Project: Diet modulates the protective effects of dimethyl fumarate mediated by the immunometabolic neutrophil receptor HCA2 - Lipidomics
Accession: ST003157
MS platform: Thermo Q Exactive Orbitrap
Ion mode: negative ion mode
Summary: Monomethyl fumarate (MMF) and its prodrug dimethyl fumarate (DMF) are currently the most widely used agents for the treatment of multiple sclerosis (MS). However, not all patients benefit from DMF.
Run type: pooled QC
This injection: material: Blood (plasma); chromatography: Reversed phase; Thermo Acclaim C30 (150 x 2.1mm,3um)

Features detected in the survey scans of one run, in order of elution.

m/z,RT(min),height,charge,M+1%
599.881,32.55,3.1e4,-,-
935.844,32.62,3.3e4,-,-
867.857,32.64,3.6e4,-,-
428.070,32.89,6.2e4,-,-
1003.832,32.89,3.1e4,-,-
575.864,33.20,4.9e4,-,-
1278.083,33.20,3.3e4,-,-
1037.825,33.23,3.4e4,-,-
1134.795,33.23,3.4e4,-,-
1046.746,33.32,4.9e4,-,-
634.889,33.42,3.5e4,-,-
674.725,33.47,3.9e4,-,-
643.852,33.49,7.2e4,-,-
1065.804,33.49,3.1e4,-,-
1082.811,33.49,3.1e4,-,-
1250.052,33.56,3.2e4,-,-
750.462,33.56,3.2e4,-,-
676.397,33.59,2.6e5,1,45
686.426,33.59,2.4e5,-,-
704.428,33.59,1.9e5,1,53
352.854,33.59,1.8e5,-,-
648.365,33.59,1.6e5,1,37
658.394,33.59,1.5e5,-,-
742.489,33.59,1.4e5,1,57
438.098,33.59,1.1e5,1,26
760.491,33.59,1.0e5,1,56
770.520,33.59,1.0e5,-,-
700.478,33.59,8.5e4,-,-
434.857,33.59,8.0e4,-,-
551.785,33.59,7.0e4,-,-
690.449,33.59,6.8e4,1,39
567.856,33.59,6.6e4,-,-
553.840,33.59,5.7e4,-,-
718.481,33.59,5.0e4,1,40
844.585,33.59,4.5e4,1,55
483.797,33.59,4.4e4,-,-
910.772,33.59,4.3e4,-,-
722.431,33.59,4.3e4,1,42
469.781,33.59,4.2e4,-,-
854.614,33.59,4.1e4,-,-
380.921,33.59,4.0e4,-,-
701.445,33.59,3.8e4,3,72
565.800,33.59,3.2e4,-,-
479.803,33.59,3.2e4,-,-
790.522,33.59,3.1e4,-,-
465.787,33.59,3.1e4,-,-
666.368,33.61,7.0e4,1,46
816.554,33.61,6.1e4,-,-
670.731,33.61,5.8e4,-,-
638.821,33.61,5.1e4,-,-
756.504,33.61,3.8e4,1,45
569.854,33.61,3.8e4,-,-
572.852,33.61,3.7e4,-,-
1340.746,33.85,3.4e4,-,-
915.801,33.96,4.7e4,-,-
867.857,34.12,3.3e4,-,-
902.838,34.14,3.2e4,-,-
793.839,34.18,4.0e4,-,-
688.741,34.18,3.9e4,-,-
528.816,34.18,3.4e4,-,-
1065.814,34.27,4.2e4,-,-
935.845,34.32,3.7e4,-,-
1003.832,34.38,3.6e4,-,-
861.827,34.43,4.3e4,-,-
1051.776,34.43,3.1e4,-,-
894.844,34.49,3.6e4,-,-
934.822,34.49,3.4e4,-,-
1269.769,34.54,3.4e4,-,-
634.889,34.56,3.3e4,-,-
793.839,34.76,3.5e4,-,-
826.583,34.83,5.6e4,-,-
662.418,34.83,3.5e4,-,-
788.522,34.85,7.2e4,-,-
728.509,34.85,6.7e4,-,-
711.839,34.85,6.6e4,-,-
694.399,34.85,5.7e4,-,-
638.337,34.85,5.1e4,-,-
640.334,34.85,3.1e4,-,-
842.784,34.89,3.4e4,-,-
1305.112,34.92,3.1e4,-,-
1065.817,34.99,4.3e4,-,-
1272.760,34.99,3.5e4,-,-
589.879,35.01,4.9e4,-,-
1222.021,35.01,3.6e4,-,-
976.847,35.22,3.2e4,-,-
817.557,35.27,3.4e4,-,-
724.429,35.27,3.3e4,-,-
569.854,35.32,3.5e4,-,-
1037.825,35.46,3.5e4,-,-
929.817,35.46,3.4e4,-,-
1038.814,35.46,3.3e4,-,-
657.866,35.48,5.4e4,-,-
793.840,35.48,3.7e4,-,-
719.859,35.61,3.4e4,-,-
888.598,35.61,3.4e4,1,53
624.804,35.63,5.0e4,-,-
1065.810,35.63,3.4e4,-,-
1258.744,35.81,3.2e4,-,-
1051.776,35.86,4.0e4,-,-
707.429,35.88,3.1e4,-,-
1119.764,35.99,3.2e4,-,-
867.857,36.06,3.5e4,-,-
793.838,36.17,3.6e4,-,-
732.460,36.35,1.4e5,-,-
687.429,36.35,1.2e5,-,-
678.394,36.35,9.8e4,-,-
700.442,36.35,7.0e4,-,-
672.446,36.35,5.5e4,-,-
728.473,36.35,5.2e4,-,-
789.525,36.35,4.1e4,-,-
872.616,36.35,3.2e4,-,-
473.091,36.35,3.2e4,-,-
855.617,36.35,3.1e4,-,-
1056.782,36.46,4.1e4,-,-
551.916,36.46,3.4e4,-,-
634.889,36.53,3.2e4,-,-
488.828,36.56,4.3e4,-,-
571.850,36.68,2.3e5,-,-
714.457,36.68,2.0e5,-,-
557.834,36.68,1.6e5,-,-
420.841,36.68,1.4e5,-,-
366.869,36.68,1.4e5,-,-
585.865,36.68,1.2e5,-,-
798.551,36.68,8.5e4,-,-
670.731,36.68,7.4e4,-,-
553.840,36.68,6.9e4,-,-
771.523,36.68,5.2e4,-,-
503.882,36.68,5.2e4,-,-
570.833,36.68,4.6e4,-,-
556.816,36.68,3.9e4,-,-
672.411,36.68,3.8e4,-,-
435.894,36.68,3.3e4,-,-
1078.826,36.71,3.8e5,-,-
1146.814,36.71,3.1e5,1,26
1214.802,36.71,2.7e5,-,-
1404.746,36.71,2.3e5,-,-
1350.775,36.71,2.2e5,-,-
969.837,36.71,2.0e5,-,-
935.844,36.71,2.0e5,-,-
758.867,36.71,1.9e5,-,-
894.842,36.71,1.8e5,-,-
1418.763,36.71,1.7e5,-,-
1207.794,36.71,1.6e5,1,38
1486.750,36.71,1.5e5,1,20
1472.731,36.71,1.5e5,-,-
1445.747,36.71,1.2e5,-,-
888.881,36.71,1.1e5,-,-
1024.860,36.71,1.1e5,-,-
1106.313,36.71,1.1e5,-,-
820.893,36.71,1.0e5,-,-
908.857,36.71,1.0e5,-,-
956.869,36.71,1.0e5,-,-
752.905,36.71,1.0e5,-,-
1520.737,36.71,9.0e4,-,-
1228.815,36.71,8.9e4,-,-
1160.829,36.71,7.7e4,-,-
366.905,36.71,7.2e4,-,-
1092.842,36.71,7.0e4,-,-
1296.799,36.71,6.3e4,-,-
1340.750,36.71,4.7e4,-,-
533.021,36.71,4.6e4,-,-
1249.773,36.71,3.9e4,-,-
1200.785,36.76,3.5e5,1,26
1282.786,36.76,2.7e5,1,34
1268.771,36.76,2.6e5,1,44
1336.758,36.76,2.6e5,1,35
962.829,36.76,2.4e5,-,-
1071.819,36.76,2.4e5,-,-
826.854,36.76,2.3e5,-,-
1030.817,36.76,2.3e5,-,-
1003.831,36.76,2.2e5,-,-
765.874,36.76,2.1e5,-,-
1037.826,36.76,2.1e5,1,31
901.850,36.76,2.0e5,-,-
833.862,36.76,1.9e5,-,-
1105.812,36.76,1.9e5,-,-
1044.834,36.76,1.9e5,-,-
384.935,36.76,1.9e5,-,-
1173.800,36.76,1.8e5,-,-
1166.792,36.76,1.8e5,-,-
731.881,36.76,1.7e5,-,-
466.938,36.76,1.7e5,-,-
1098.805,36.76,1.5e5,-,-
1241.786,36.76,1.5e5,1,28
799.868,36.76,1.5e5,-,-
316.947,36.76,1.5e5,-,-
1139.805,36.76,1.5e5,-,-
690.879,36.76,1.4e5,-,-
1275.780,36.76,1.4e5,-,-
458.001,36.76,1.4e5,-,-
867.856,36.76,1.3e5,-,-
616.929,36.76,1.2e5,-,-
1112.821,36.76,1.2e5,-,-
684.917,36.76,1.2e5,-,-
976.845,36.76,1.1e5,-,-
970.338,36.76,1.1e5,-,-
697.887,36.76,1.0e5,-,-
1541.717,36.76,9.6e4,-,-
840.871,36.76,9.5e4,-,-
970.827,36.76,8.9e4,-,-
1554.734,36.76,8.8e4,-,-
1106.801,36.76,8.3e4,-,-
1302.767,36.76,8.0e4,-,-
1378.755,36.76,7.8e4,-,-
1188.798,36.76,7.2e4,-,-
548.942,36.76,7.1e4,-,-
600.853,36.76,6.9e4,-,-
1255.795,36.76,6.1e4,-,-
604.872,36.76,5.4e4,-,-
772.883,36.76,5.1e4,-,-
1364.784,36.76,4.8e4,-,-
916.853,36.76,4.7e4,-,-
668.841,36.76,4.7e4,-,-
1324.770,36.76,4.7e4,-,-
672.860,36.76,4.5e4,-,-
398.951,36.76,4.2e4,-,-
532.866,36.76,4.1e4,-,-
740.848,36.76,3.7e4,-,-
902.838,36.80,9.2e4,-,-
560.903,36.80,7.1e4,-,-
850.903,36.80,6.5e4,-,-
980.829,36.80,5.4e4,-,-
900.835,36.80,5.4e4,-,-
622.963,36.80,5.0e4,-,-
762.851,36.83,2.0e5,-,-
694.863,36.83,1.9e5,-,-
626.875,36.83,1.8e5,-,-
898.826,36.83,1.6e5,-,-
558.887,36.83,1.3e5,-,-
966.814,36.83,9.2e4,-,-
912.842,36.83,8.7e4,-,-
698.874,36.85,1.2e5,-,-
766.861,36.85,1.1e5,-,-
834.850,36.85,9.2e4,-,-
630.887,36.85,8.8e4,-,-
780.878,36.85,4.7e4,-,-
562.899,36.85,3.7e4,-,-
887.898,36.87,4.4e4,-,-
955.886,36.87,3.8e4,-,-
1023.873,36.87,3.7e4,-,-
1065.863,36.87,3.6e4,-,-
1159.848,36.87,3.5e4,-,-
1269.824,36.87,3.2e4,-,-
514.800,36.89,3.6e5,-,-
366.869,36.89,3.5e5,-,-
502.780,36.89,1.5e5,-,-
383.982,36.89,1.5e5,-,-
532.020,36.89,1.2e5,-,-
606.039,36.89,8.3e4,-,-
394.891,36.89,6.0e4,-,-
300.006,36.89,5.0e4,-,-
598.854,36.89,3.3e4,-,-
408.907,36.89,3.2e4,-,-
547.959,36.94,5.1e4,1,20
683.934,36.94,4.4e4,-,-
615.946,36.94,4.0e4,-,-
751.922,36.94,3.6e4,-,-
819.910,36.94,3.6e4,-,-
670.732,37.12,3.7e5,-,-
352.854,37.12,2.8e5,-,-
500.785,37.12,2.6e5,-,-
498.785,37.12,2.5e5,-,-
688.742,37.12,2.4e5,-,-
497.813,37.12,2.3e5,-,-
465.787,37.12,2.2e5,-,-
366.869,37.12,2.1e5,-,-
512.800,37.12,2.0e5,-,-
514.801,37.12,2.0e5,-,-
479.803,37.12,1.6e5,-,-
413.792,37.12,1.5e5,-,-
553.804,37.12,8.7e4,-,-
493.819,37.12,5.9e4,-,-
420.842,37.12,4.6e4,-,-
567.820,37.12,4.4e4,-,-
521.815,37.12,4.1e4,-,-
390.871,37.12,3.9e4,-,-
475.809,37.12,3.9e4,-,-
469.784,37.43,1.4e5,-,-
483.799,37.43,1.3e5,-,-
352.855,37.43,6.3e4,-,-
366.871,37.43,5.1e4,-,-
497.812,37.86,3.4e5,-,-
366.868,37.86,3.0e5,-,-
465.786,37.86,2.6e5,-,-
479.802,37.86,2.2e5,-,-
553.803,37.86,2.1e5,-,-
656.715,37.86,1.6e5,-,-
539.787,37.86,1.5e5,-,-
567.818,37.86,9.7e4,-,-
493.818,37.86,8.5e4,-,-
567.854,37.86,4.8e4,-,-
